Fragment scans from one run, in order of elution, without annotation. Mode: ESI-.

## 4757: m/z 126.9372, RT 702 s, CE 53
mz,intensity
59.003,9
59.014,11
82.947,100
89.095,9

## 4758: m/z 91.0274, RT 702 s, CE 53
mz,intensity
50.931,82
66.719,100
80.257,100

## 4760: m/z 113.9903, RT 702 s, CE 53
mz,intensity
52.980,25
61.019,26
68.996,100
69.999,69
91.127,29
91.990,42

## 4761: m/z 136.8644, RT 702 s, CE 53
mz,intensity
53.976,7
93.036,29
115.863,10
136.864,100

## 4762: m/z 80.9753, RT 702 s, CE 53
mz,intensity
51.191,94
55.941,92
72.199,93
73.432,100
75.004,96

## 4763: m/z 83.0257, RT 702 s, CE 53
mz,intensity
63.207,8
64.247,9
65.948,9
83.026,100

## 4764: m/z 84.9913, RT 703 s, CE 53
mz,intensity
62.062,24
78.956,28
84.991,100

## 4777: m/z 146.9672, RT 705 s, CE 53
mz,intensity
61.988,100

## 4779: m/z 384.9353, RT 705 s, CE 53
mz,intensity
50.642,46
51.271,49
52.520,39
86.788,44
112.987,100
114.305,56
114.654,54
155.641,52
193.062,66

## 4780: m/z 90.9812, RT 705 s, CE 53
mz,intensity
54.228,76
56.632,80
58.525,73
64.562,82
66.107,91
85.892,100

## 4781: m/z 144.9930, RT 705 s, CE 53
mz,intensity
75.105,43
78.966,100
80.996,98
98.973,94

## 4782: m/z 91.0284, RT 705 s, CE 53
mz,intensity
51.405,90
71.281,94
72.576,87
76.871,100

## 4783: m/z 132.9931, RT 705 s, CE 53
mz,intensity
50.063,13
58.066,12
68.996,100
112.987,21

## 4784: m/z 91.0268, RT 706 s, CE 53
mz,intensity
50.199,77
61.836,80
72.255,81
72.394,88
74.381,88
81.688,100

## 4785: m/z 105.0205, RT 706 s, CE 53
mz,intensity
51.191,10
51.692,11
52.196,10
55.559,13
58.683,11
59.014,100
60.536,11
85.522,12
91.991,24
98.311,14

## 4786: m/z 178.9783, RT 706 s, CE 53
mz,intensity
63.731,15
64.766,16
69.519,17
84.991,100
91.994,20
127.391,18

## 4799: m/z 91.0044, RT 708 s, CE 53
mz,intensity
54.200,99
62.036,100

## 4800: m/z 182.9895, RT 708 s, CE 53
mz,intensity
68.996,100
112.987,25

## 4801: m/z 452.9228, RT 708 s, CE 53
mz,intensity
81.108,20
87.025,21
112.987,100
118.093,21
134.067,19
143.881,23
204.819,20
316.947,24
335.395,23

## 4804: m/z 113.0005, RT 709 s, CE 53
mz,intensity
68.996,100

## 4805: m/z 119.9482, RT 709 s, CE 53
mz,intensity
52.000,12
61.988,100
91.991,20
100.120,15
102.065,14

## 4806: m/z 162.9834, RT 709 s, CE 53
mz,intensity
55.119,48
57.580,52
78.079,51
81.774,53
93.163,62
118.994,100

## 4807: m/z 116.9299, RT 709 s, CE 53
mz,intensity
51.928,34
64.574,30
99.927,100
116.930,63

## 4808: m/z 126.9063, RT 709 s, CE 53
mz,intensity
56.973,9
82.947,100
91.993,11
111.143,8
126.907,85

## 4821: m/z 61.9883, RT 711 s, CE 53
mz,intensity
61.988,100

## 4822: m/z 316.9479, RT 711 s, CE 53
mz,intensity
51.062,13
60.039,16
70.905,15
91.990,18
112.987,100
226.756,18
254.228,17

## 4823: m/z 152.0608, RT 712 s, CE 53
mz,intensity
91.990,100
107.068,56
125.844,39
134.051,65

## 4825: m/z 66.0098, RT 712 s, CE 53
mz,intensity
52.967,3
63.648,3
66.010,100

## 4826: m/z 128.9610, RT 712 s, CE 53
mz,intensity
61.988,14
66.027,13
67.055,14
84.944,100

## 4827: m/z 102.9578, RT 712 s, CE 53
mz,intensity
61.989,61
91.990,100
91.995,92

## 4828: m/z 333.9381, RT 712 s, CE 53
mz,intensity
61.988,100
75.155,8
80.456,7
81.629,7
89.361,8
91.992,14
98.774,9
110.763,9
135.703,8
179.519,8
199.092,9

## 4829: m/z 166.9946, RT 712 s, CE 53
mz,intensity
68.996,76
70.941,23
91.993,100
111.102,22
161.850,24

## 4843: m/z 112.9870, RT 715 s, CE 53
mz,intensity
68.996,100
112.987,3

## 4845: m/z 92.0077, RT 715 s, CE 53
mz,intensity
50.663,86
61.649,80
63.999,86
73.491,100
74.620,96

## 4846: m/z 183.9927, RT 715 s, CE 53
mz,intensity
68.996,100
69.999,48
73.022,6
91.990,7
113.990,25

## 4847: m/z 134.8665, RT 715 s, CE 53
mz,intensity
57.490,4
67.226,4
108.812,5
134.867,100

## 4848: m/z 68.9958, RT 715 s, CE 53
mz,intensity
59.960,84
65.476,100

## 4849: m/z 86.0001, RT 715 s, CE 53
mz,intensity
52.834,93
56.343,83
79.668,100

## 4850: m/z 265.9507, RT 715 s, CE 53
mz,intensity
61.988,100
91.987,12
91.992,40
108.873,10
111.069,10
140.015,10

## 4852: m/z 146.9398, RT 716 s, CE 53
mz,intensity
61.988,100

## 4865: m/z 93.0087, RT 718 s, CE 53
mz,intensity
60.377,34
64.759,33
65.015,49
86.702,56
93.010,100

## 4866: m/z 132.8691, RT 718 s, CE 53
mz,intensity
60.361,4
68.520,3
68.996,35
91.991,5
114.732,5
132.869,100

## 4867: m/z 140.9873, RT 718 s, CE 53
mz,intensity
53.604,36
65.732,37
69.251,40
74.709,34
75.415,36
80.114,39
91.992,100
92.250,36
93.530,43
138.907,38

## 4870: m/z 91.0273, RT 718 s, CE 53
mz,intensity
54.906,94
58.954,95
82.057,100

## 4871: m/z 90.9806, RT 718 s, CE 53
mz,intensity
52.995,86
54.325,90
54.725,76
55.184,92
55.285,89
63.167,81
64.186,92
68.779,78
86.302,92
88.812,100

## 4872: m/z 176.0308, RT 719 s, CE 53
mz,intensity
51.059,22
75.013,40
77.029,86
91.990,25
108.044,100
120.147,23
142.034,25

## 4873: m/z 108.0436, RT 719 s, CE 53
mz,intensity
61.988,68
75.013,62
77.029,100
91.992,33
108.044,73

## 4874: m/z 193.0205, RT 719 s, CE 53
mz,intensity
52.939,4
56.026,4
58.030,4
61.988,100
77.029,5
91.993,6
167.819,4

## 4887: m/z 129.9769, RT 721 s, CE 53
mz,intensity
61.988,100
91.990,3

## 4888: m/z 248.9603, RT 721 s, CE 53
mz,intensity
56.575,80
62.200,62
68.397,88
75.430,69
90.313,87
91.991,100
95.821,78
127.462,79
212.812,84

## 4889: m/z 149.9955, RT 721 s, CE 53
mz,intensity
51.333,34
53.720,34
55.550,31
59.974,34
70.864,35
86.254,40
87.585,39
91.991,71
143.499,44
149.996,100

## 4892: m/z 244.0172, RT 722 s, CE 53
mz,intensity
50.973,9
75.013,24
77.029,85
91.987,11
91.992,30
108.044,100
149.038,11
153.011,11
206.755,11

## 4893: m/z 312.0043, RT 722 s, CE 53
mz,intensity
75.013,48
77.029,94
91.992,24
108.044,100
116.080,20
176.031,25
278.813,18

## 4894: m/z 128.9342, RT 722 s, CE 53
mz,intensity
58.730,10
84.944,100
91.992,26
99.651,13
106.116,12

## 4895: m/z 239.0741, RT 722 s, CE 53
mz,intensity
75.013,22
77.029,100
91.988,28
91.993,35
97.933,20
108.044,76
217.209,16
220.791,17

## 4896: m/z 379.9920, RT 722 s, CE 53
mz,intensity
68.932,25
75.013,32
77.029,95
91.989,60
91.994,41
108.044,100
111.049,22
210.091,25
215.203,21
221.873,22
227.803,25
310.843,24
363.341,28

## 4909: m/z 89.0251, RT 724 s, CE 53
mz,intensity
50.896,5
52.621,5
52.693,5
52.984,5
53.473,5
56.666,6
59.490,5
60.140,5
70.160,5
78.638,6
80.767,5
89.025,100

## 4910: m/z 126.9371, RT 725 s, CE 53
mz,intensity
54.050,7
82.947,100
91.988,10
91.993,14

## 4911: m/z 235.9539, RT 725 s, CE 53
mz,intensity
61.988,100
91.991,4

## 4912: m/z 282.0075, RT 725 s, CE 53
mz,intensity
50.974,19
75.013,30
77.029,80
91.991,42
108.043,100

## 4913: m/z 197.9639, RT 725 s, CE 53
mz,intensity
55.896,4
55.985,4
61.988,100
68.996,29
103.978,11

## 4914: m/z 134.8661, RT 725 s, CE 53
mz,intensity
52.220,4
74.838,4
80.716,4
96.569,4
121.498,5
134.867,100

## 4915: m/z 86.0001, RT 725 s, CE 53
mz,intensity
55.546,11
80.718,13
83.508,13
86.000,100

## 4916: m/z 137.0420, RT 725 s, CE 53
mz,intensity
65.922,20
70.039,21
73.886,21
74.024,25
91.989,63
92.048,100
93.035,31
137.042,63

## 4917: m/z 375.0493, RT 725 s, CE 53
mz,intensity
56.939,26
75.013,57
77.029,93
91.993,39
108.044,100
126.836,32
154.921,37
161.845,32
164.202,33
183.209,34
256.087,33
259.198,34
274.881,39
312.713,31

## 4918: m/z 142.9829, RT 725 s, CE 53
mz,intensity
57.100,76
63.312,68
72.144,80
82.310,77
100.427,79
104.073,87
106.853,100
114.398,78

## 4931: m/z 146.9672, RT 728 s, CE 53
mz,intensity
61.988,100

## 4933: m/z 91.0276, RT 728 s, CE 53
mz,intensity
50.794,92
50.860,85
70.778,100
76.476,100

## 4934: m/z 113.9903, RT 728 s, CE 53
mz,intensity
53.216,36
57.358,35
68.403,36
68.996,100
69.999,83
85.221,40
92.458,45
93.215,43
106.373,42

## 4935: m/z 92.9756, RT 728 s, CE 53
mz,intensity
61.978,63
65.014,100

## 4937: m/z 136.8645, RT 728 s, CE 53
mz,intensity
56.967,4
74.024,18
92.048,100
93.035,10
119.019,24
119.032,6
123.160,5
136.864,58

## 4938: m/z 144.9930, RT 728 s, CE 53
mz,intensity
78.966,100
80.996,71
98.973,88
101.475,37
109.566,36
114.229,37

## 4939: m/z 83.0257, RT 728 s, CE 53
mz,intensity
56.907,9
64.963,10
68.045,10
71.959,10
74.908,10
83.026,100

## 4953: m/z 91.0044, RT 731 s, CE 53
mz,intensity
54.039,100
66.067,95
70.992,99
76.783,99

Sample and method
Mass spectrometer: Thermo Q Exactive Orbitrap
Run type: blank
Data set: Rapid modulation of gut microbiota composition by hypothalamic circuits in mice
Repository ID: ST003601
